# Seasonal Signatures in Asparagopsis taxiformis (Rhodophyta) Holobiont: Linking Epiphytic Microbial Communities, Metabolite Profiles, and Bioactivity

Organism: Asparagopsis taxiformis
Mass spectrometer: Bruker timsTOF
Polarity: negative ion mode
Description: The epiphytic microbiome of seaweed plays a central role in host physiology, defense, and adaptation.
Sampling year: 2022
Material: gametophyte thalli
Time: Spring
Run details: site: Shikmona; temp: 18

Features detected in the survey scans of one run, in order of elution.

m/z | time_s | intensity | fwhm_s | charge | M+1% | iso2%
523.345 | 595 | 2.2e3 | 9 | - | - | -
441.338 | 595 | 2.1e3 | 23 | - | - | -
490.363 | 595 | 1.6e3 | 11 | - | - | -
721.429 | 595 | 1.4e3 | 7 | - | - | -
663.233 | 596 | 3.8e3 | 24 | - | - | -
648.222 | 596 | 2.0e3 | 26 | - | - | -
393.302 | 596 | 1.8e3 | 32 | - | - | -
535.300 | 598 | 4.3e3 | 11 | - | - | -
832.324 | 598 | 3.8e3 | 43 | 1 | 47 | -
489.294 | 598 | 3.2e3 | 11 | - | - | -
443.340 | 598 | 2.7e3 | 13 | - | - | -
818.309 | 598 | 2.1e3 | 36 | - | - | -
367.322 | 598 | 1.8e3 | 23 | - | - | -
467.338 | 598 | 1.7e3 | 15 | - | - | -
489.380 | 598 | 1.5e3 | 40 | - | - | -
515.274 | 600 | 4.3e3 | 17 | - | - | -
525.309 | 600 | 3.6e3 | 112 | - | - | -
405.337 | 600 | 3.6e3 | 11 | - | - | -
383.317 | 600 | 3.3e3 | 11 | - | - | -
476.341 | 600 | 3.1e3 | 13 | - | - | -
523.301 | 600 | 3.0e3 | 13 | - | - | -
491.294 | 600 | 3.0e3 | 9 | - | - | -
556.268 | 600 | 2.4e3 | 68 | 1 | 48 | -
144.965 | 600 | 2.1e3 | 114 | - | - | -
455.374 | 600 | 1.5e3 | 13 | - | - | -
545.322 | 602 | 4.2e3 | 13 | - | - | -
239.061 | 602 | 3.1e3 | 15 | - | - | -
581.145 | 602 | 2.4e3 | 8 | - | - | -
501.357 | 602 | 1.7e3 | 47 | - | - | -
536.353 | 602 | 1.5e3 | 15 | - | - | -
404.327 | 602 | 1.4e3 | 13 | - | - | -
481.354 | 602 | 1.2e3 | 17 | - | - | -
685.107 | 604 | 3.9e3 | 17 | - | - | -
531.211 | 604 | 3.9e3 | 8 | - | - | -
529.213 | 604 | 2.8e3 | 9 | - | - | -
429.338 | 604 | 2.4e3 | 8 | - | - | -
519.288 | 604 | 2.2e3 | 43 | - | - | -
689.405 | 604 | 1.5e3 | 17 | - | - | -
194.907 | 604 | 1.4e3 | 17 | - | - | -
745.432 | 606 | 4.1e3 | 11 | - | - | -
